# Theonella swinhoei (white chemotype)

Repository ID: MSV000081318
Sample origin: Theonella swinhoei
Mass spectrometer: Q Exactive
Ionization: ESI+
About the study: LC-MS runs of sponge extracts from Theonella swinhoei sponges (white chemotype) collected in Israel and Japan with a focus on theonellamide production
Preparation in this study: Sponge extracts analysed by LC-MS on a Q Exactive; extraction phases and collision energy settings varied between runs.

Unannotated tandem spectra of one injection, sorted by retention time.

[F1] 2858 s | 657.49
<m_z>576.4961 227.2004 577.4991 175.1329 157.1223 233.1744 228.2037 578.5023 307.2625 264.2692 159.1376 149.0233</m_z>
<intensity>999 664 446 381 160 159 113 110 57 49 48 44</intensity>

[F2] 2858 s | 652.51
<m_z>264.2683 278.2839 265.2716 250.2527 279.2874</m_z>
<intensity>999 291 240 77 65</intensity>

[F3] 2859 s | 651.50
<m_z>264.2685 278.2841 265.2719 312.3259 250.2527 279.2877 175.1330</m_z>
<intensity>999 281 212 97 80 63 47</intensity>

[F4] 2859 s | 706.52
<m_z>283.2629 171.1380 227.2005 175.1330 149.0234 255.2319 157.1223 199.1695 233.1745</m_z>
<intensity>999 668 559 130 93 64 58 52 47</intensity>

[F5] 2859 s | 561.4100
<m_z>117.0913 175.1330 227.2005 157.1225 413.2661 149.0234 299.0618 225.0426 233.1742 486.3214 133.0859 191.1431 337.1802 228.2043 176.1362 265.0737 249.0788 423.8311 173.0779 301.1410 175.0751 118.0949 223.0629 159.1378 307.2629 487.3240 291.2155 371.2250 300.0616 123.1174 174.0726 150.0268 135.1171 255.2312 173.0596 505.2780</m_z>
<intensity>999 641 578 324 270 211 208 180 170 151 126 104 91 88 87 81 77 74 69 68 68 64 61 59 58 54 53 52 49 47 46 46 44 43 42 41</intensity>

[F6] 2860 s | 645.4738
<m_z>227.2006 255.2318 264.2684 199.1693 276.2684 175.1331 278.2838 535.2974 591.3605 265.2720 157.1227 312.3263 529.4604 233.1745</m_z>
<intensity>999 393 315 304 129 129 115 98 72 58 57 50 46 41</intensity>

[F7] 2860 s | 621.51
<m_z>227.2005 228.2038 312.3258</m_z>
<intensity>999 180 109</intensity>

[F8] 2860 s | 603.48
<m_z>227.2005 239.1066 228.2038 240.1099 363.1721</m_z>
<intensity>999 356 169 63 56</intensity>

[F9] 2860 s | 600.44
<m_z>363.1717 175.1330 307.1093 233.1747 255.2317 364.1748 419.2345 307.2625 473.2233 227.2005 171.1381 264.2681 321.2401 312.3260 176.1366 291.2164 309.2268 251.1853 580.5485 256.2351 238.2528</m_z>
<intensity>999 573 246 239 217 178 176 124 112 98 96 85 80 71 60 60 56 48 48 46 42</intensity>

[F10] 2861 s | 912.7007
<m_z>227.2004 255.2316 256.2350 228.2040</m_z>
<intensity>999 960 173 157</intensity>

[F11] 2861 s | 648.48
<m_z>312.3258 227.2005 264.2684 255.2317 199.1693 278.2839 228.2039 313.3288 338.3413 265.2722 276.2682 233.1745 321.3147 535.2971 591.3582 569.4537 303.3044 256.2356 279.2882</m_z>
<intensity>999 852 441 304 222 213 145 136 118 95 79 73 72 70 63 63 63 55 43</intensity>

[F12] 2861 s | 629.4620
<m_z>227.2005 175.1330 228.2040 233.1747 355.0695 285.0092 264.2684 356.0721</m_z>
<intensity>999 210 170 102 77 57 42 40</intensity>

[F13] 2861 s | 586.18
<m_z>227.2005 228.2039 175.1330 157.1223 233.1748 149.0233</m_z>
<intensity>999 196 150 68 44 40</intensity>

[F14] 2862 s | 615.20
<m_z>264.2685 278.2841 227.2005 265.2719 175.1330 250.2528 228.2039 157.1224 279.2872 517.1903 233.1746 133.0862</m_z>
<intensity>999 280 214 158 123 77 58 56 53 44 44 43</intensity>

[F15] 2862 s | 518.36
<m_z>227.2005 357.2085 228.2039 375.2190 339.1974 358.2115 299.0615 356.2121 376.2221</m_z>
<intensity>999 538 184 173 141 130 121 42 40</intensity>

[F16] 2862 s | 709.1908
<m_z>227.2006 283.2629 171.1380 175.1330 284.2664 228.2040 299.2578 313.2734 233.1746 157.1224 172.1413 255.2319 199.1694 413.2664 312.3260 307.2628 521.4561 149.0236 370.2274</m_z>
<intensity>999 979 660 290 225 178 138 135 134 109 94 89 82 71 65 63 54 50 48</intensity>

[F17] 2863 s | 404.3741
<m_z>71.0863 57.0707 95.0861 85.1018 81.0705 109.1016 83.0862 97.1017 69.0707 369.3360 123.1171 67.0550 129.0184 111.1172 57.0344 89.0603 105.0703 137.1326 55.0551 121.0650 59.0500 370.3393 185.0809 96.0894 149.0234 157.0132 99.1173 312.3259 72.0897 103.0758 75.0447 125.1328 299.0612 58.0741 110.1049 313.3051</m_z>
<intensity>999 998 842 721 539 492 434 427 310 266 248 237 236 213 126 111 105 94 92 91 83 79 78 76 74 68 64 63 59 58 58 54 52 50 50 48</intensity>

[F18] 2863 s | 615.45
<m_z>264.2683 278.2840 227.2004 265.2717 175.1329 250.2528 517.1896 279.2872 157.1224</m_z>
<intensity>999 280 217 167 105 81 54 50 48</intensity>

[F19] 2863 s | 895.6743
<m_z>227.2005 255.2317 256.2350 228.2039</m_z>
<intensity>999 967 170 153</intensity>

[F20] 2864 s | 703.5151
<m_z>149.0234 355.0697 359.0281 285.0094 299.0615 175.1330 167.0338 150.0267 356.0702 227.2006 223.0635 225.0426 360.0287 313.2733 312.3260 357.0678 300.0622 361.0264 157.1224 307.2628 286.0098</m_z>
<intensity>999 211 169 151 140 103 100 99 94 92 82 75 73 64 63 61 47 46 42 41 40</intensity>

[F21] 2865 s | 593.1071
<m_z>312.3258 285.0095 175.1330 299.0613 355.0699 577.5308 313.3293 239.0949 157.1223 254.2476 286.0092 282.2788 397.3828 233.1746 242.2476 356.0690 227.2004 256.2630 133.0862 167.0555 149.0234 225.0426 287.0065 270.2794 418.9957 268.9779 300.0612 135.1169 344.9761 268.2637 223.0631 476.4819 357.0683</m_z>
<intensity>999 487 306 281 245 193 191 168 144 115 109 109 101 97 94 87 83 75 69 66 66 64 63 60 59 54 52 52 51 49 47 47 42</intensity>

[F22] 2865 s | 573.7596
<m_z>175.1329 157.1223 233.1745 475.1439 133.0861 227.2007 447.1489 438.1136 149.0233 357.2086 255.2317 351.1964 474.1332 363.1713 159.1380 371.2258 413.2664 337.1812 176.1362 312.3257 355.1926 307.2629 375.2188 182.1904 291.2161 264.0644 158.1259 173.1172 307.1075 197.1539 443.2703 228.2036 448.1507 309.2267 445.1364</m_z>
<intensity>999 478 338 320 179 176 158 128 122 119 113 100 87 84 83 82 77 77 77 75 72 70 69 64 57 56 55 54 53 52 52 51 50 49 48</intensity>

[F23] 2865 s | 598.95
<m_z>312.3258 175.1330 313.3292 363.1718 227.2005 238.2527 226.2528 255.2312 157.1223 233.1747 579.5452 264.2682 307.1090 149.0234 133.0861 299.0614 354.2998 342.3008 282.2797 580.5499 239.2565 419.2342 245.2260 228.2034 314.3328 578.5350 301.0594 307.2619 242.2478 300.0597</m_z>
<intensity>999 414 367 351 279 247 203 195 179 147 140 110 102 92 90 79 79 76 71 60 59 51 49 48 47 46 46 41 41 40</intensity>

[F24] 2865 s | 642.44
<m_z>312.3258 313.3291 175.1331 227.2004 255.2319 529.4633 233.1745 133.0860 356.2116 157.1223 163.1483</m_z>
<intensity>999 221 129 119 99 58 57 49 47 46 40</intensity>

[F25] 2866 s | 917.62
<m_z>415.1747 471.2375 527.3002 416.1780 563.2274 528.3035 472.2409 227.2004 619.2902 675.3526 219.1742 731.4149 255.2316 256.2350 228.2038 564.2303 259.1690 620.2936 676.3563 732.4178 264.2684 257.2380 365.1949</m_z>
<intensity>999 697 641 264 254 233 221 171 158 146 140 135 111 111 107 91 82 75 74 72 69 45 42</intensity>

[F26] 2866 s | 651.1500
<m_z>264.2683 312.3257 278.2839 265.2718 313.3291 250.2528 279.2875 175.1329 227.2005</m_z>
<intensity>999 655 377 190 170 121 76 75 50</intensity>

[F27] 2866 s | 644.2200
<m_z>312.3257 264.2683 313.3290 175.1331 276.2683 529.4601 233.1742 157.1223 163.1482 255.2321 307.2623 278.2835 133.0858 149.1328 191.1793 227.2002 334.3072</m_z>
<intensity>999 462 284 256 207 101 98 95 76 71 68 64 63 61 60 54 45</intensity>

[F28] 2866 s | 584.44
<m_z>227.2005 228.2038 312.3258 175.1330</m_z>
<intensity>999 162 116 64</intensity>

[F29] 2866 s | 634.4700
<m_z>264.2683 278.2839 265.2717 250.2527 312.3257 279.2877 175.1329</m_z>
<intensity>999 395 207 119 92 80 46</intensity>

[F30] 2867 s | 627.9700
<m_z>227.2005 625.4647 626.4685 313.3291 312.3259 314.3326 175.1331 228.2041 149.0235 355.0701 157.1225 233.1746 285.0096 264.2688</m_z>
<intensity>999 542 437 320 282 178 152 128 79 72 68 55 55 52</intensity>

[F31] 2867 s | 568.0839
<m_z>227.2005 175.1331 228.2039 312.3259 157.1224 425.8273 149.0235 233.1746 133.0862 407.8168</m_z>
<intensity>999 155 123 92 77 62 53 45 44 43</intensity>

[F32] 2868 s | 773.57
<m_z>175.1330 184.0733 233.1746 307.2626 312.3257 299.0616 355.0693 359.0280 227.2001 285.0091 462.3725 255.2321 225.0428 356.2118 413.2663 176.1365 603.5469 291.2167 357.2094 313.3291 167.0556 756.5450 371.2242 252.2689 173.0597 323.2565 223.0629 338.1953 251.1846 264.2684 250.2525 177.0906 309.2265 219.1741 463.3753 177.1126</m_z>
<intensity>999 700 419 326 298 283 275 263 195 185 152 149 138 131 119 110 98 95 93 90 79 77 77 76 75 74 74 73 70 70 68 67 67 65 64 64</intensity>

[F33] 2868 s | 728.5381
<m_z>175.1330 167.0340 357.2097 233.1746 356.2120 312.3258 157.1224 313.2734 299.2577 307.2632 341.2363 227.2005 359.2091 255.2319 299.0616 361.2051 189.0054 338.2008 418.9953 339.1997 341.1977 314.2767 225.0426 184.0734 537.4875 173.0109 359.0283 374.2253 174.9902 343.1947 344.9750 358.2123 375.2213 643.5460 191.0013 355.0692</m_z>
<intensity>999 683 503 425 398 392 362 350 323 302 297 257 245 238 215 187 174 167 167 161 159 148 139 137 129 128 123 123 121 118 117 116 116 107 104 103</intensity>

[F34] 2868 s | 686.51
<m_z>175.1329 359.0281 312.3257 355.0696 285.0092 149.0233 299.0615 357.2087 157.1223 233.1747 227.2003 360.0286 225.0423 358.2122 255.2314 223.0636 361.0254 219.1745 356.0695 307.2624 359.2089 144.0654 356.2107 286.0095 375.2201 189.0054 313.3293 167.0554 339.1977 300.0632 357.0682 239.0934 364.2840 159.1379 174.9899 340.2043</m_z>
<intensity>999 757 745 585 582 552 472 465 433 422 387 340 330 289 282 243 227 217 200 196 194 186 156 150 145 142 130 129 128 120 117 111 111 110 107 107</intensity>

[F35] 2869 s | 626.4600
<m_z>312.3259 313.3291 227.2005 314.3325 626.4681</m_z>
<intensity>999 747 200 118 107</intensity>

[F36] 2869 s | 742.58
<m_z>313.2736 357.2093 356.2116 314.2769 299.0616 338.1963 359.0284 374.2223 375.2203 339.1979 175.1330 219.1744 355.0699 285.0094 227.2005 358.2122 312.3257 687.4961 336.1738 233.1748 300.0623 157.1224 340.2046 167.0556 315.2794 225.0425 344.9756</m_z>
<intensity>999 439 405 284 206 178 170 133 127 118 112 90 88 85 84 83 73 73 69 56 55 53 50 45 45 45 42</intensity>

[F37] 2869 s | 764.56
<m_z>255.2319 227.2006 307.2628 312.3260 368.2344 233.1748 342.3007 213.1846 238.2530 424.2827 410.2662 252.2689 241.2164 311.1642 299.0616 269.2476 341.3060 392.2569 406.2708 591.5450 256.2634 270.2789 481.8156 328.2844 355.0700 389.1616 309.2784 629.1534 228.2033 219.1746 418.9947 367.2256 225.0420 359.0278 323.2582 291.2113</m_z>
<intensity>999 799 665 635 615 528 476 469 363 340 334 320 308 278 277 268 252 250 245 236 232 225 205 193 182 176 175 161 155 154 151 147 137 134 131 128</intensity>

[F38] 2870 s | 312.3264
<m_z>312.3259 88.0763 102.0919 57.0708 71.0863 116.1073 74.0608 83.0861 85.1018 69.0707 97.1016 95.0862 100.0761 81.0705 130.1229 172.1691 144.1380 158.1538 91.0549 200.2012 97.0655 186.1855 111.0807 111.1171 109.1016 89.0796 114.0916 121.1012 125.0963 135.1167 214.2167 55.0551 228.2323</m_z>
<intensity>999 133 84 53 35 32 31 25 23 21 15 14 12 12 10 9 8 7 7 7 7 7 6 6 6 6 6 6 6 6 5 5 5</intensity>

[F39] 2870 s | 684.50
<m_z>356.2115 357.2100 359.0278 175.1329 312.3258 338.2003 375.2209 374.2222 355.0696 285.0095 358.2119 149.0234 339.1996 157.1224 227.2004 233.1750 299.0614 225.0428 337.1817 355.1924 255.2314 360.0272 341.2361 313.3305 359.2102 340.2048 223.0632 189.0057 307.2628 149.0448 376.2216 173.0105 239.0954 167.0553 335.1648 377.2222</m_z>
<intensity>999 908 458 437 352 343 333 328 243 236 236 213 208 193 190 180 156 134 127 111 110 102 98 87 85 84 84 83 76 72 70 67 61 57 53 52</intensity>

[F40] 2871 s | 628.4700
<m_z>227.2006 626.4690 312.3259 313.3294 228.2041 175.1330 314.3327 149.0234 157.1226 264.2682 285.0098 355.0709 278.2849 276.2677 233.1746</m_z>
<intensity>999 505 260 227 171 148 133 71 70 63 63 60 52 45 42</intensity>
